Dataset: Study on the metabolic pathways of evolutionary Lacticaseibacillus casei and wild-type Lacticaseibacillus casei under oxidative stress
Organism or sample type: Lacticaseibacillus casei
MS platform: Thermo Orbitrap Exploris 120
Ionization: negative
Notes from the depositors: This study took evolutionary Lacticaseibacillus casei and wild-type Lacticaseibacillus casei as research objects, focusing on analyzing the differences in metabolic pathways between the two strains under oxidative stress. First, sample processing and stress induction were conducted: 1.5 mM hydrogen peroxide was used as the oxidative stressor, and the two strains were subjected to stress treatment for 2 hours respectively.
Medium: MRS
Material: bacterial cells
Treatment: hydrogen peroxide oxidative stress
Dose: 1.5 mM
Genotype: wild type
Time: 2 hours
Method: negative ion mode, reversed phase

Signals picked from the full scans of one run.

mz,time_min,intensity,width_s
328.1555,6.36,5.7e5,2
118.9269,6.38,1.1e6,10
714.6238,6.38,4.9e5,67
102.9319,6.39,1.9e6,3
370.2022,6.39,5.9e5,2
102.9378,6.39,4.4e5,6
102.9319,6.40,1.8e6,1
75.0087,6.42,9.6e5,3
102.9378,6.43,4.9e5,2
102.9319,6.44,2.2e6,3
100.9295,6.45,5.1e5,5
128.0102,6.46,6.4e5,49
100.9294,6.46,4.9e5,7
297.2436,6.46,6.6e5,3
100.9300,6.47,4.6e5,2
116.9219,6.48,1.1e6,1
102.9319,6.48,2.2e6,2
75.0087,6.48,9.7e5,5
102.9378,6.48,5.0e5,3
377.1425,6.50,5.9e5,3
118.9269,6.50,1.2e6,8
341.1738,6.50,1.1e6,2
102.9319,6.51,2.0e6,1
305.1974,6.51,1.4e6,2
317.1974,6.51,1.2e6,2
589.4468,6.51,1.1e6,115
353.1738,6.52,2.2e6,2
87.0087,6.52,9.4e5,14
118.9269,6.52,1.2e6,13
100.9294,6.52,5.1e5,3
102.9319,6.53,2.1e6,3
100.9299,6.53,5.0e5,1
174.8872,6.54,5.2e5,98
100.9291,6.56,4.9e5,3
271.2278,6.56,1.6e6,3
564.3445,6.58,9.8e5,2
409.2260,6.58,6.8e5,2
455.2316,6.59,6.6e5,2
603.4650,6.59,5.6e5,49
89.0244,6.60,3.4e6,2
102.9319,6.60,2.2e6,5
102.9378,6.62,5.9e5,2
100.9293,6.62,5.8e5,6
244.8488,6.63,4.5e5,33
100.9292,6.64,6.3e5,3
102.9378,6.64,5.2e5,6
102.9319,6.65,2.2e6,3
492.3434,6.65,6.4e5,19
378.3012,6.66,1.7e6,3
89.0244,6.67,3.3e6,6
102.9319,6.68,2.3e6,4
491.3413,6.70,1.5e6,21
116.9212,6.71,1.3e6,7
132.9235,6.72,2.8e6,93
102.9319,6.72,2.3e6,5
297.2436,6.72,6.3e5,3
116.9218,6.72,1.1e6,1
118.9269,6.74,1.1e6,4
128.9285,6.74,7.6e5,40
100.9291,6.75,5.1e5,3
590.4520,6.77,4.8e5,99
284.8413,6.78,1.4e6,54
451.2736,6.78,6.5e5,4
497.2785,6.78,4.4e5,4
116.9217,6.78,1.2e6,1
426.3014,6.80,2.1e6,3
100.9296,6.80,6.0e5,6
118.9269,6.81,1.0e6,5
102.9320,6.82,2.4e6,6
75.0088,6.82,8.6e5,5
128.0102,6.82,7.2e5,5
128.9285,6.84,7.4e5,2
407.2655,6.85,1.0e6,2
492.2426,6.85,5.6e5,3
443.2435,6.85,4.5e5,3
102.9320,6.88,2.3e6,2
116.9212,6.90,1.4e6,4
144.9185,6.91,4.7e5,1
246.9812,6.92,9.4e5,94
102.9378,6.92,6.3e5,1
169.8340,6.93,4.6e5,5
102.9320,6.94,3.4e6,3
313.8364,6.94,1.2e6,41
398.1321,6.95,1.8e6,3
440.0747,6.95,1.8e6,3
113.9263,6.95,1.1e6,10
165.0194,6.95,7.2e5,12
118.9269,6.95,1.6e6,5
99.9258,6.95,1.5e6,72
444.0684,6.95,5.3e5,3
642.3960,6.95,4.8e5,2
142.9290,6.96,3.3e6,27
716.5967,6.96,1.9e6,4
727.6287,6.96,1.3e6,10
128.9285,6.96,1.2e6,8
690.5798,6.96,1.2e6,4
248.9606,6.96,1.0e6,5
128.0102,6.96,1.0e6,25
316.9479,6.96,9.5e5,4
798.5560,6.96,8.8e5,56
